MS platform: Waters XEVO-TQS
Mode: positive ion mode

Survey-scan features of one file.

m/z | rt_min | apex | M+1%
732.801 | 7.53 | 1.3e8 | -
731.905 | 7.53 | 1.3e8 | -
733.313 | 7.53 | 1.3e8 | -
775.887 | 7.53 | 1.3e8 | -
733.377 | 7.53 | 1.1e8 | -
358.449 | 7.73 | 1.3e8 | -
360.434 | 7.77 | 1.3e8 | -
359.538 | 7.80 | 1.3e8 | -
361.459 | 7.83 | 1.3e8 | -
359.602 | 7.90 | 1.3e8 | -
361.523 | 7.94 | 1.3e8 | -
359.666 | 7.97 | 1.3e8 | -
358.449 | 8.00 | 1.3e8 | -
360.434 | 8.04 | 1.3e8 | -
787.474 | 8.11 | 1.3e8 | -
787.538 | 8.11 | 1.3e8 | -
787.602 | 8.11 | 1.3e8 | -
815.579 | 8.14 | 1.3e8 | -
787.666 | 8.14 | 1.3e8 | -
787.731 | 8.14 | 1.3e8 | -
787.410 | 8.14 | 1.3e8 | -
787.346 | 8.14 | 1.3e8 | -
787.282 | 8.14 | 1.3e8 | -
787.218 | 8.14 | 1.3e8 | -
787.795 | 8.14 | 1.3e8 | -
815.835 | 8.14 | 9.6e7 | -
815.451 | 8.17 | 1.3e8 | -
815.515 | 8.17 | 1.2e8 | -
815.643 | 8.17 | 1.1e8 | -
815.707 | 8.17 | 1.1e8 | -
361.523 | 8.21 | 1.3e8 | -
145.021 | 8.24 | 1.3e8 | -
144.957 | 8.24 | 1.3e8 | -
359.666 | 8.28 | 1.3e8 | -
359.730 | 8.31 | 1.3e8 | -
789.139 | 8.38 | 1.3e8 | -
362.675 | 8.38 | 1.2e8 | -
363.123 | 8.38 | 1.2e8 | -
361.843 | 8.38 | 1.1e8 | -
362.803 | 8.38 | 1.1e8 | -
363.187 | 8.38 | 1.1e8 | -
789.395 | 8.38 | 9.9e7 | -
363.251 | 8.38 | 9.6e7 | -
789.523 | 8.38 | 9.4e7 | -
628.958 | 8.41 | 1.3e8 | -
628.894 | 8.41 | 1.3e8 | -
628.766 | 8.41 | 1.3e8 | -
628.638 | 8.41 | 1.3e8 | -
628.574 | 8.41 | 1.3e8 | -
628.510 | 8.41 | 1.3e8 | -
628.830 | 8.41 | 1.3e8 | -
628.446 | 8.41 | 1.3e8 | -
628.382 | 8.41 | 1.3e8 | -
628.318 | 8.41 | 1.3e8 | -
628.254 | 8.41 | 1.3e8 | -
628.190 | 8.41 | 1.3e8 | -
627.870 | 8.41 | 1.3e8 | -
628.126 | 8.41 | 1.3e8 | -
628.062 | 8.41 | 1.3e8 | -
627.997 | 8.41 | 1.3e8 | -
627.933 | 8.41 | 1.3e8 | -
361.587 | 8.41 | 1.3e8 | -
359.794 | 8.41 | 1.3e8 | -
788.307 | 8.41 | 1.3e8 | -
362.547 | 8.41 | 1.2e8 | -
789.267 | 8.41 | 1.2e8 | -
656.423 | 8.41 | 1.1e8 | -
656.167 | 8.41 | 1.1e8 | -
656.295 | 8.41 | 1.0e8 | -
656.231 | 8.41 | 9.9e7 | -
656.039 | 8.41 | 9.9e7 | -
656.103 | 8.41 | 9.5e7 | -
360.242 | 8.45 | 1.3e8 | -
360.178 | 8.45 | 1.3e8 | -
360.114 | 8.45 | 1.3e8 | -
656.359 | 8.45 | 9.8e7 | -
144.701 | 8.48 | 1.3e8 | -
144.637 | 8.48 | 1.3e8 | -
144.765 | 8.48 | 1.3e8 | -
145.213 | 8.48 | 1.3e8 | -
145.149 | 8.48 | 1.3e8 | -
145.085 | 8.48 | 1.3e8 | -
145.021 | 8.48 | 1.3e8 | -
144.957 | 8.48 | 1.3e8 | -
144.893 | 8.48 | 1.3e8 | -
144.829 | 8.48 | 1.3e8 | -
360.370 | 8.48 | 1.3e8 | -
360.050 | 8.48 | 1.3e8 | -
359.986 | 8.48 | 1.3e8 | -
144.573 | 8.51 | 1.3e8 | -
848.614 | 8.51 | 1.3e8 | -
848.678 | 8.51 | 1.3e8 | -
848.742 | 8.51 | 1.3e8 | -
848.357 | 8.51 | 1.3e8 | -
848.486 | 8.51 | 1.3e8 | -
848.550 | 8.51 | 1.3e8 | -
787.666 | 8.51 | 1.3e8 | -
787.474 | 8.51 | 1.3e8 | -
787.410 | 8.51 | 1.3e8 | -
787.346 | 8.51 | 1.3e8 | -
787.538 | 8.51 | 1.3e8 | -
787.602 | 8.51 | 1.3e8 | -
361.907 | 8.51 | 1.2e8 | -
362.931 | 8.51 | 1.2e8 | -
358.385 | 8.55 | 1.3e8 | -
145.277 | 8.55 | 1.3e8 | -
368.310 | 8.55 | 1.3e8 | -
368.246 | 8.55 | 1.3e8 | -
368.182 | 8.55 | 1.3e8 | -
368.118 | 8.55 | 1.3e8 | -
368.054 | 8.55 | 1.3e8 | -
367.926 | 8.55 | 1.3e8 | -
367.862 | 8.55 | 1.3e8 | -
367.798 | 8.55 | 1.3e8 | -
367.734 | 8.55 | 1.3e8 | -
367.669 | 8.55 | 1.3e8 | -
367.990 | 8.55 | 1.3e8 | -
359.794 | 8.55 | 1.3e8 | -
359.858 | 8.55 | 1.3e8 | -
788.243 | 8.55 | 1.3e8 | -
788.499 | 8.55 | 1.3e8 | -
787.282 | 8.55 | 1.3e8 | -
787.731 | 8.55 | 1.3e8 | -
787.218 | 8.55 | 1.3e8 | -
787.858 | 8.55 | 1.3e8 | -
788.115 | 8.55 | 1.3e8 | -
787.795 | 8.55 | 1.3e8 | -
367.605 | 8.55 | 1.3e8 | -
367.541 | 8.55 | 1.3e8 | -
367.477 | 8.55 | 1.1e8 | -
360.306 | 8.58 | 1.3e8 | -
813.531 | 8.58 | 1.3e8 | -
788.179 | 8.62 | 1.3e8 | -
788.307 | 8.62 | 1.3e8 | -
788.371 | 8.62 | 1.3e8 | -
788.435 | 8.62 | 1.3e8 | -
788.627 | 8.62 | 1.3e8 | -
848.806 | 8.62 | 1.3e8 | -
848.294 | 8.62 | 1.3e8 | -
848.421 | 8.62 | 1.3e8 | -
787.923 | 8.62 | 1.3e8 | -
788.051 | 8.62 | 1.3e8 | -
361.587 | 8.65 | 1.3e8 | -
359.730 | 8.65 | 1.3e8 | -
814.683 | 8.65 | 9.8e7 | -
815.323 | 8.68 | 1.3e8 | -
849.382 | 8.68 | 1.3e8 | -
815.259 | 8.68 | 1.3e8 | -
814.299 | 8.68 | 1.3e8 | -
789.203 | 8.68 | 1.2e8 | -
787.795 | 8.72 | 1.3e8 | -
815.195 | 8.72 | 1.3e8 | -
814.235 | 8.72 | 1.3e8 | -
813.915 | 8.72 | 1.2e8 | -
814.363 | 8.72 | 1.2e8 | -
814.171 | 8.72 | 1.2e8 | -
814.107 | 8.72 | 1.2e8 | -
813.979 | 8.72 | 1.2e8 | -
814.427 | 8.72 | 1.2e8 | -
814.491 | 8.72 | 1.2e8 | -
362.035 | 8.72 | 1.1e8 | -
814.555 | 8.72 | 1.1e8 | -
814.043 | 8.72 | 1.1e8 | -
362.099 | 8.72 | 1.1e8 | -
358.321 | 8.72 | 1.1e8 | -
362.163 | 8.72 | 1.0e8 | -
361.651 | 8.75 | 1.3e8 | -
361.715 | 8.75 | 1.3e8 | -
361.779 | 8.75 | 1.3e8 | -
362.611 | 8.75 | 1.2e8 | -
361.971 | 8.75 | 1.2e8 | -
362.483 | 8.75 | 1.2e8 | -
362.739 | 8.75 | 1.1e8 | -
362.419 | 8.75 | 1.1e8 | -
362.355 | 8.75 | 1.1e8 | -
362.227 | 8.75 | 1.0e8 | -
362.291 | 8.75 | 9.5e7 | -
539.389 | 8.79 | 1.3e8 | -
539.325 | 8.79 | 1.3e8 | -
539.261 | 8.79 | 1.3e8 | -
539.197 | 8.79 | 1.3e8 | -
539.133 | 8.79 | 1.3e8 | -
539.069 | 8.79 | 1.3e8 | -
144.637 | 8.79 | 1.3e8 | -
145.277 | 8.79 | 1.3e8 | -
539.005 | 8.79 | 1.3e8 | -
538.941 | 8.79 | 1.3e8 | -
538.877 | 8.79 | 1.3e8 | -
538.813 | 8.79 | 1.3e8 | -
144.573 | 8.82 | 1.3e8 | -
145.213 | 8.82 | 1.3e8 | -
788.371 | 8.82 | 1.3e8 | -
788.435 | 8.82 | 1.3e8 | -
787.218 | 8.82 | 1.3e8 | -
815.963 | 8.82 | 9.7e7 | -
144.509 | 8.85 | 1.3e8 | -
359.922 | 8.85 | 1.3e8 | -
816.219 | 8.85 | 1.3e8 | -
816.284 | 8.85 | 1.3e8 | -
848.678 | 8.85 | 1.3e8 | -
816.411 | 8.85 | 1.3e8 | -
816.476 | 8.85 | 1.3e8 | -
816.540 | 8.85 | 1.3e8 | -
816.604 | 8.85 | 1.3e8 | -
816.668 | 8.85 | 1.3e8 | -
816.348 | 8.85 | 1.3e8 | -
848.421 | 8.85 | 1.3e8 | -
848.550 | 8.85 | 1.3e8 | -
816.155 | 8.85 | 1.3e8 | -
816.732 | 8.85 | 1.3e8 | -
144.445 | 8.85 | 1.3e8 | -
813.147 | 8.85 | 1.3e8 | -
816.796 | 8.85 | 1.3e8 | -
816.091 | 8.85 | 1.2e8 | -
610.071 | 8.85 | 1.1e8 | -
610.135 | 8.85 | 1.1e8 | -
814.619 | 8.85 | 1.1e8 | -
816.027 | 8.85 | 1.1e8 | -
609.879 | 8.85 | 1.0e8 | -
610.263 | 8.85 | 1.0e8 | -
813.082 | 8.85 | 1.0e8 | -
849.958 | 8.85 | 9.5e7 | -
147.198 | 8.89 | 1.3e8 | -
146.942 | 8.89 | 1.3e8 | -
813.403 | 8.89 | 1.3e8 | -
813.467 | 8.89 | 1.3e8 | -
813.595 | 8.89 | 1.3e8 | -
813.659 | 8.89 | 1.3e8 | -
813.723 | 8.89 | 1.3e8 | -
813.787 | 8.89 | 1.3e8 | -
815.387 | 8.89 | 1.3e8 | -
848.742 | 8.89 | 1.3e8 | -
848.806 | 8.89 | 1.3e8 | -
848.870 | 8.89 | 1.3e8 | -
848.614 | 8.89 | 1.3e8 | -
848.294 | 8.89 | 1.3e8 | -
848.357 | 8.89 | 1.3e8 | -
848.486 | 8.89 | 1.3e8 | -
787.154 | 8.89 | 1.3e8 | -
787.090 | 8.89 | 1.3e8 | -
787.987 | 8.89 | 1.3e8 | -
813.339 | 8.89 | 1.3e8 | -
813.275 | 8.89 | 1.3e8 | -
813.851 | 8.89 | 1.3e8 | -
813.211 | 8.89 | 1.3e8 | -
552.130 | 8.89 | 1.3e8 | -
552.066 | 8.89 | 1.3e8 | -
577.547 | 8.89 | 1.2e8 | -
552.002 | 8.89 | 1.2e8 | -
846.309 | 8.89 | 1.1e8 | -
551.938 | 8.89 | 1.0e8 | -
610.007 | 8.89 | 1.0e8 | -
632.671 | 8.89 | 1.0e8 | -
632.607 | 8.89 | 1.0e8 | -
632.479 | 8.89 | 1.0e8 | -
610.199 | 8.89 | 1.0e8 | -
632.543 | 8.89 | 9.8e7 | -
632.415 | 8.89 | 9.8e7 | -
609.943 | 8.89 | 9.7e7 | -
632.735 | 8.89 | 9.6e7 | -
601.556 | 8.89 | 9.5e7 | -
147.134 | 8.92 | 1.3e8 | -
147.070 | 8.92 | 1.3e8 | -
147.006 | 8.92 | 1.3e8 | -
146.878 | 8.92 | 1.3e8 | -
146.814 | 8.92 | 1.3e8 | -
359.666 | 8.92 | 1.3e8 | -
788.563 | 8.92 | 1.3e8 | -
846.693 | 8.92 | 1.3e8 | -
846.501 | 8.92 | 1.3e8 | -
846.629 | 8.92 | 1.3e8 | -
575.819 | 8.92 | 1.3e8 | -
846.437 | 8.92 | 1.3e8 | -
846.757 | 8.92 | 1.3e8 | -
577.483 | 8.92 | 1.2e8 | -
846.373 | 8.92 | 1.2e8 | -
846.949 | 8.92 | 1.1e8 | -
146.750 | 8.96 | 1.3e8 | -
145.341 | 8.96 | 1.3e8 | -
788.691 | 8.96 | 1.3e8 | -
848.934 | 8.96 | 1.3e8 | -
787.923 | 8.96 | 1.3e8 | -
787.987 | 8.96 | 1.3e8 | -
848.998 | 8.96 | 1.3e8 | -
849.126 | 8.96 | 1.3e8 | -
849.190 | 8.96 | 1.3e8 | -
848.165 | 8.96 | 1.3e8 | -
846.565 | 8.96 | 1.3e8 | -
849.766 | 8.96 | 1.2e8 | -
846.821 | 8.96 | 1.2e8 | -
612.056 | 8.96 | 1.2e8 | -
846.885 | 8.96 | 1.1e8 | -
612.120 | 8.96 | 1.1e8 | -
849.830 | 8.96 | 1.1e8 | -
848.101 | 8.96 | 1.1e8 | -
601.300 | 8.96 | 1.1e8 | -
601.492 | 8.96 | 1.1e8 | -
612.184 | 8.96 | 1.0e8 | -
601.364 | 8.96 | 1.0e8 | -
611.928 | 8.96 | 1.0e8 | -
612.248 | 8.96 | 1.0e8 | -
847.525 | 8.96 | 1.0e8 | -
601.428 | 8.96 | 9.7e7 | -
848.229 | 8.99 | 1.3e8 | -
849.510 | 8.99 | 1.3e8 | -
849.062 | 8.99 | 1.3e8 | -
849.574 | 8.99 | 1.3e8 | -
849.638 | 8.99 | 1.3e8 | -
577.291 | 8.99 | 1.3e8 | -
577.227 | 8.99 | 1.3e8 | -
577.163 | 8.99 | 1.2e8 | -
850.342 | 8.99 | 1.2e8 | -
849.702 | 8.99 | 1.2e8 | -
577.419 | 8.99 | 1.2e8 | -
577.612 | 8.99 | 1.2e8 | -
850.278 | 8.99 | 1.2e8 | -
850.150 | 8.99 | 1.1e8 | -
849.894 | 8.99 | 1.1e8 | -
846.245 | 8.99 | 1.0e8 | -
849.446 | 9.02 | 1.3e8 | -
849.254 | 9.02 | 1.3e8 | -
577.355 | 9.02 | 1.2e8 | -
850.214 | 9.02 | 1.2e8 | -
577.099 | 9.02 | 1.2e8 | -
577.035 | 9.02 | 1.2e8 | -
576.139 | 9.02 | 1.1e8 | -
847.333 | 9.02 | 1.1e8 | -
576.971 | 9.02 | 1.0e8 | -
361.587 | 9.06 | 1.3e8 | -
359.730 | 9.06 | 1.3e8 | -
788.179 | 9.06 | 1.3e8 | -
849.318 | 9.06 | 1.3e8 | -
147.262 | 9.06 | 1.3e8 | -
577.676 | 9.06 | 1.2e8 | -
847.269 | 9.06 | 1.1e8 | -
577.740 | 9.06 | 1.1e8 | -
577.804 | 9.06 | 9.8e7 | -
847.397 | 9.06 | 9.6e7 | -
577.932 | 9.06 | 9.5e7 | -
578.060 | 9.09 | 1.0e8 | -
577.996 | 9.09 | 1.0e8 | -
578.124 | 9.09 | 9.5e7 | -
601.236 | 9.09 | 9.4e7 | -
144.765 | 9.13 | 1.3e8 | -
788.307 | 9.13 | 1.3e8 | -
787.410 | 9.13 | 1.3e8 | -
787.858 | 9.13 | 1.3e8 | -
145.405 | 9.13 | 1.3e8 | -
147.326 | 9.13 | 1.2e8 | -
145.469 | 9.13 | 1.2e8 | -
147.390 | 9.13 | 1.1e8 | -
575.627 | 9.16 | 1.3e8 | -
575.563 | 9.16 | 1.3e8 | -
575.499 | 9.16 | 1.3e8 | -
575.371 | 9.16 | 1.3e8 | -
575.307 | 9.16 | 1.3e8 | -
575.243 | 9.16 | 1.3e8 | -
575.179 | 9.16 | 1.3e8 | -
575.435 | 9.16 | 1.3e8 | -
359.794 | 9.16 | 1.3e8 | -
788.371 | 9.16 | 1.3e8 | -
787.218 | 9.16 | 1.3e8 | -
575.691 | 9.16 | 1.3e8 | -
575.755 | 9.16 | 1.3e8 | -
575.115 | 9.16 | 1.3e8 | -
575.051 | 9.16 | 1.3e8 | -
576.011 | 9.16 | 1.3e8 | -
576.075 | 9.16 | 1.2e8 | -
575.947 | 9.16 | 1.2e8 | -
574.987 | 9.16 | 1.2e8 | -
575.883 | 9.16 | 1.1e8 | -
576.203 | 9.16 | 1.1e8 | -
144.701 | 9.19 | 1.3e8 | -
144.637 | 9.19 | 1.3e8 | -
146.686 | 9.19 | 1.3e8 | -
146.558 | 9.19 | 1.3e8 | -
848.614 | 9.19 | 1.3e8 | -
848.421 | 9.19 | 1.3e8 | -
146.622 | 9.19 | 1.3e8 | -
362.995 | 9.19 | 1.2e8 | -
362.867 | 9.19 | 1.2e8 | -
363.059 | 9.19 | 1.2e8 | -
146.494 | 9.19 | 1.1e8 | -
144.573 | 9.23 | 1.3e8 | -
144.509 | 9.23 | 1.3e8 | -
848.678 | 9.23 | 1.3e8 | -
848.486 | 9.23 | 1.3e8 | -
848.550 | 9.23 | 1.3e8 | -
788.755 | 9.26 | 1.3e8 | -
788.819 | 9.26 | 1.3e8 | -
788.883 | 9.26 | 1.3e8 | -
788.947 | 9.26 | 1.3e8 | -
787.026 | 9.26 | 1.3e8 | -
815.771 | 9.30 | 1.3e8 | -
789.011 | 9.30 | 1.3e8 | -
789.075 | 9.30 | 1.2e8 | -
815.131 | 9.30 | 1.2e8 | -
815.899 | 9.30 | 1.2e8 | -
815.067 | 9.30 | 1.1e8 | -
789.331 | 9.30 | 1.1e8 | -
